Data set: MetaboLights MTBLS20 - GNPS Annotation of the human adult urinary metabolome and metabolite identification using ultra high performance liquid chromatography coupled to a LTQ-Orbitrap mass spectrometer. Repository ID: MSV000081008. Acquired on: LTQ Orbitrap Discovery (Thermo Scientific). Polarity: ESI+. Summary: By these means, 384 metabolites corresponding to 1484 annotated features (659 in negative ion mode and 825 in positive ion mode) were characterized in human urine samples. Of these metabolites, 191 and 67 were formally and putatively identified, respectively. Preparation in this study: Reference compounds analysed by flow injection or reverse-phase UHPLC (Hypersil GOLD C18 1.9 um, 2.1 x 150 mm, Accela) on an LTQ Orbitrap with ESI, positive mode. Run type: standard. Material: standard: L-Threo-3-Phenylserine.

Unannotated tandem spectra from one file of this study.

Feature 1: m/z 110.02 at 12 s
dominant (60-100%): [89.51]
major (25-60%): [83.00]
minor (5-25%): [68.99 78.00 80.53 98.51]

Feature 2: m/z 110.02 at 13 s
dominant (60-100%): [89.51]
major (25-60%): [83.00]
minor (5-25%): [68.99 78.00 98.51]

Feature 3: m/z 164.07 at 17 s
dominant (60-100%): [164.07]
major (25-60%): [118.06 120.08]
trace (0-5%): [91.05]

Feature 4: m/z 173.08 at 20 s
dominant (60-100%): [173.08]
major (25-60%): [80.52 80.53 86.09 86.11 132.00]
minor (5-25%): [61.34 80.52 80.54 86.06 86.09 131.12 165.48 169.88]

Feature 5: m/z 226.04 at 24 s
dominant (60-100%): [120.00]
major (25-60%): [62.98 189.12]
minor (5-25%): [80.52 80.53 86.06 169.88 189.07 193.69 201.36 226.04]
trace (0-5%): [86.09 176.48 189.18]

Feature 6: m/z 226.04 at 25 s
dominant (60-100%): [120.00]
major (25-60%): [62.98 80.53 189.12]
minor (5-25%): [169.88 189.06 189.10 189.15 189.19 193.62 193.70 197.05 201.36 215.59]

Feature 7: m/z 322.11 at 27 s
dominant (60-100%): [189.12 201.37 322.12]
major (25-60%): [80.53 80.53 169.88]
minor (5-25%): [80.52 86.06 136.76 189.07 193.69 304.02 316.79 316.82]

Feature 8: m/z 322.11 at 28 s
dominant (60-100%): [80.53 189.12 322.12]
major (25-60%): [86.09 86.11 201.37 316.82]
minor (5-25%): [176.48 189.07 189.18 193.69 201.28 304.01 316.86]

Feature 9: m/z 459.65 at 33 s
dominant (60-100%): [189.12]
major (25-60%): [169.88 193.70 201.36 316.80 322.10 459.67]
minor (5-25%): [136.75 165.48 189.18 201.45 322.16 397.07 397.12]

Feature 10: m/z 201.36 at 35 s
dominant (60-100%): [189.12]
major (25-60%): [80.53 193.61 193.69 201.37]
minor (5-25%): [86.11 154.57 159.97 165.47 169.88 173.87 189.05 193.77 201.35]

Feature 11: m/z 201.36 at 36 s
dominant (60-100%): [189.11 189.14]
major (25-60%): [80.53]
minor (5-25%): [67.32 86.06 86.08 115.13 159.97 165.47 169.88 189.07 189.18 193.69 201.36]

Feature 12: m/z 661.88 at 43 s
dominant (60-100%): [189.12 189.13 322.12 459.64]
major (25-60%): [201.36 304.02 397.08]
minor (5-25%): [189.05 193.69 201.28 316.78 316.83 540.49 661.88]

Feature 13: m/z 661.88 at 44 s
dominant (60-100%): [322.11]
major (25-60%): [189.12]
minor (5-25%): [189.20 201.35 201.37 316.82 337.72 397.09 429.40 459.67 473.41 554.10 655.24 661.92]

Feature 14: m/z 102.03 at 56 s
dominant (60-100%): [61.01]
major (25-60%): [80.53 81.52 86.08]
minor (5-25%): [58.28 61.34 70.01 73.55 80.52 80.52 86.06 86.08 86.11 86.75]

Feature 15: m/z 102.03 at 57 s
dominant (60-100%): [61.01]
major (25-60%): [81.52 86.08]
minor (5-25%): [61.34 61.98 63.53 64.94 67.32 70.01 72.80 80.52 80.53 86.06 86.11]

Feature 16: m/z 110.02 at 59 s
dominant (60-100%): [89.51]
major (25-60%): [83.00]
minor (5-25%): [68.99 78.00 80.53 98.51]

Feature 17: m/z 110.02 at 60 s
dominant (60-100%): [89.51]
major (25-60%): [83.00]
minor (5-25%): [68.99 78.00 98.51]

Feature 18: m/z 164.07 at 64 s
dominant (60-100%): [118.06]
major (25-60%): [120.08 164.07]
minor (5-25%): [80.53 86.06 91.05]
trace (0-5%): [86.08]

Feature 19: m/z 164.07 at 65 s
dominant (60-100%): [118.06]
major (25-60%): [120.08]
minor (5-25%): [80.53 91.05]
trace (0-5%): [80.53 86.06 86.08]

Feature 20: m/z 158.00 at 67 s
dominant (60-100%): [116.98 158.00]
minor (5-25%): [53.76 63.64 80.52 80.53 80.53 86.06 86.08 86.11 102.41 106.99 136.76 138.32]

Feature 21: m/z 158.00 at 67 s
dominant (60-100%): [116.98]
major (25-60%): [80.53 106.99]
minor (5-25%): [51.55 53.76 56.12 64.23 79.00 80.53 86.08 86.09 86.11 115.21 136.76]

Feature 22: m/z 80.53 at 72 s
dominant (60-100%): [80.53]
minor (5-25%): [57.66 58.34 61.91 63.64 67.32 70.03 73.29 73.81 75.49 77.68 78.08 80.53]

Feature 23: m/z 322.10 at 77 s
dominant (60-100%): [322.11]
major (25-60%): [80.53 189.13 316.78]
minor (5-25%): [80.52 136.76 169.88 189.07 189.18 201.36 204.29 215.59 225.15 322.05]

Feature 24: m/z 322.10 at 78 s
dominant (60-100%): [322.11]
major (25-60%): [189.12]
minor (5-25%): [136.75 165.48 169.88 189.06 189.19 193.68 201.36 215.58 259.75 304.02 316.78 322.05]

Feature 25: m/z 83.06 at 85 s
dominant (60-100%): [80.53]
minor (5-25%): [53.43 53.76 58.23 63.54 67.41 70.53 72.66 73.54 74.58 75.45 79.13 80.55]

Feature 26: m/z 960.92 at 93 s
dominant (60-100%): [322.11]
major (25-60%): [960.87]
minor (5-25%): [304.01 322.05 328.75 357.96 397.11 459.65 524.55 540.49 584.46 643.22 661.89 778.30]

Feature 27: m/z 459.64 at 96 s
dominant (60-100%): [322.11]
major (25-60%): [189.12 201.36]
minor (5-25%): [136.75 165.47 169.88 189.18 193.68 201.45 316.77 316.80 337.69 397.10 459.63]

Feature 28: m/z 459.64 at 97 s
dominant (60-100%): [189.12 322.11]
major (25-60%): [169.88 193.68 316.80 322.05 337.72 459.66]
minor (5-25%): [189.02 189.07 189.18 193.76 201.36 397.13]

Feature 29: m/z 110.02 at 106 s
dominant (60-100%): [89.51]
major (25-60%): [83.00]
minor (5-25%): [68.99 78.00 80.52 98.51]

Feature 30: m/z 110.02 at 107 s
dominant (60-100%): [89.51]
major (25-60%): [83.00]
minor (5-25%): [68.99 78.00 98.51]
